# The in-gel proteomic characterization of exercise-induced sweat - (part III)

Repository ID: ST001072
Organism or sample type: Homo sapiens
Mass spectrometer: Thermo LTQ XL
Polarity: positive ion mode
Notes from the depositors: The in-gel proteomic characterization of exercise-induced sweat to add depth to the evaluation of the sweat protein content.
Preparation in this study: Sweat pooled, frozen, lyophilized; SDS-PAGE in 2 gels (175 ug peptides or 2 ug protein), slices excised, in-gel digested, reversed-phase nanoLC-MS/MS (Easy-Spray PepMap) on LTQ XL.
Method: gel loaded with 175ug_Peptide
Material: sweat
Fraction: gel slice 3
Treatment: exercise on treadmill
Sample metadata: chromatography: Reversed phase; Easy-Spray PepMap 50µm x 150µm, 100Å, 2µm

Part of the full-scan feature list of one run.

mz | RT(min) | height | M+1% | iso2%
360.029 | 16.33 | 2.5e3 | - | -
400.986 | 16.34 | 4.0e3 | - | -
669.784 | 16.34 | 3.3e3 | - | -
379.918 | 16.34 | 2.6e3 | - | -
356.071 | 16.34 | 2.5e3 | - | -
712.821 | 16.36 | 2.8e3 | - | -
442.908 | 16.40 | 4.5e3 | - | -
639.833 | 16.44 | 4.5e3 | - | -
614.810 | 16.44 | 3.6e3 | - | -
547.843 | 16.44 | 3.0e3 | - | -
421.004 | 16.46 | 4.9e3 | - | -
842.777 | 16.50 | 4.4e3 | - | -
682.912 | 16.50 | 3.2e3 | - | -
705.800 | 16.50 | 2.9e3 | - | -
897.737 | 16.50 | 2.5e3 | - | -
618.831 | 16.58 | 4.0e3 | - | -
1521.798 | 16.60 | 3.9e3 | - | -
763.799 | 16.60 | 3.5e3 | - | -
373.900 | 16.68 | 3.3e3 | - | -
421.004 | 16.70 | 3.8e3 | - | -
682.910 | 16.72 | 3.1e3 | - | -
750.764 | 16.74 | 3.8e3 | - | -
412.910 | 16.74 | 3.3e3 | - | -
482.856 | 16.76 | 4.0e3 | - | -
748.789 | 16.82 | 3.9e3 | - | -
415.038 | 16.82 | 3.5e3 | - | -
400.986 | 16.84 | 5.2e3 | - | -
360.029 | 16.84 | 2.9e3 | - | -
494.848 | 16.88 | 2.8e3 | - | -
765.739 | 16.88 | 2.6e3 | - | -
851.327 | 16.90 | 3.8e3 | - | -
429.090 | 16.92 | 3.6e3 | - | -
823.765 | 16.96 | 5.0e3 | - | -
1521.890 | 16.96 | 3.3e3 | - | -
362.854 | 16.96 | 2.9e3 | - | -
764.760 | 17.05 | 2.8e3 | - | -
1521.861 | 17.09 | 4.2e3 | - | -
439.868 | 17.12 | 4.3e3 | - | -
470.874 | 17.18 | 4.1e3 | - | -
689.253 | 17.18 | 3.6e3 | - | -
421.004 | 17.20 | 4.7e3 | - | -
588.838 | 17.22 | 5.2e3 | - | -
725.278 | 17.22 | 4.0e3 | - | -
360.029 | 17.22 | 3.4e3 | - | -
628.787 | 17.26 | 4.9e3 | - | -
544.895 | 17.32 | 3.6e3 | - | -
412.910 | 17.34 | 3.9e3 | - | -
595.320 | 17.42 | 7.8e3 | - | -
552.359 | 17.42 | 4.6e3 | - | -
517.337 | 17.53 | 2.8e3 | - | -
360.029 | 17.53 | 2.3e3 | - | -
498.828 | 17.55 | 2.7e3 | - | -
589.303 | 17.57 | 5.9e3 | - | -
618.831 | 17.57 | 5.2e3 | - | -
682.911 | 17.57 | 3.1e3 | - | -
430.854 | 17.63 | 4.5e3 | - | -
440.870 | 17.63 | 4.1e3 | - | -
469.889 | 17.63 | 2.5e3 | - | -
544.895 | 17.72 | 3.2e3 | - | -
376.887 | 17.72 | 2.7e3 | - | -
882.256 | 17.75 | 5.6e3 | - | -
573.338 | 17.84 | 1.5e4 | - | -
889.274 | 17.84 | 4.0e3 | - | -
905.243 | 17.86 | 4.4e3 | - | -
429.089 | 17.88 | 4.5e3 | - | -
576.845 | 17.91 | 5.3e3 | - | -
360.029 | 17.91 | 4.7e3 | - | -
904.239 | 17.91 | 3.8e3 | - | -
400.985 | 17.94 | 5.0e3 | - | -
539.289 | 17.99 | 4.5e3 | - | -
482.856 | 18.01 | 3.5e3 | - | -
628.787 | 18.01 | 3.5e3 | - | -
725.278 | 18.01 | 3.1e3 | - | -
436.891 | 18.01 | 2.4e3 | - | -
851.327 | 18.05 | 1.3e4 | - | -
574.341 | 18.05 | 6.6e3 | - | -
551.356 | 18.07 | 1.7e4 | - | -
470.874 | 18.07 | 4.9e3 | - | -
873.309 | 18.07 | 4.2e3 | - | -
429.090 | 18.10 | 3.6e3 | - | -
494.849 | 18.10 | 3.0e3 | - | -
867.292 | 18.18 | 2.3e3 | - | -
588.838 | 18.21 | 3.9e3 | - | -
875.285 | 18.26 | 4.5e3 | - | -
421.004 | 18.26 | 4.2e3 | - | -
853.303 | 18.31 | 7.3e3 | - | -
469.890 | 18.36 | 2.5e3 | - | -
883.263 | 18.50 | 6.3e3 | - | -
667.271 | 18.50 | 4.3e3 | - | -
412.910 | 18.50 | 2.3e3 | - | -
904.238 | 18.53 | 4.8e3 | - | -
366.932 | 18.53 | 3.0e3 | - | -
478.264 | 18.55 | 4.9e3 | - | -
895.292 | 18.55 | 4.4e3 | - | -
889.274 | 18.55 | 4.1e3 | - | -
552.360 | 18.61 | 3.6e3 | - | -
478.284 | 18.61 | 2.4e3 | - | -
422.208 | 18.66 | 2.5e3 | - | -
592.237 | 18.66 | 2.0e3 | - | -
512.198 | 18.68 | 3.3e3 | - | -
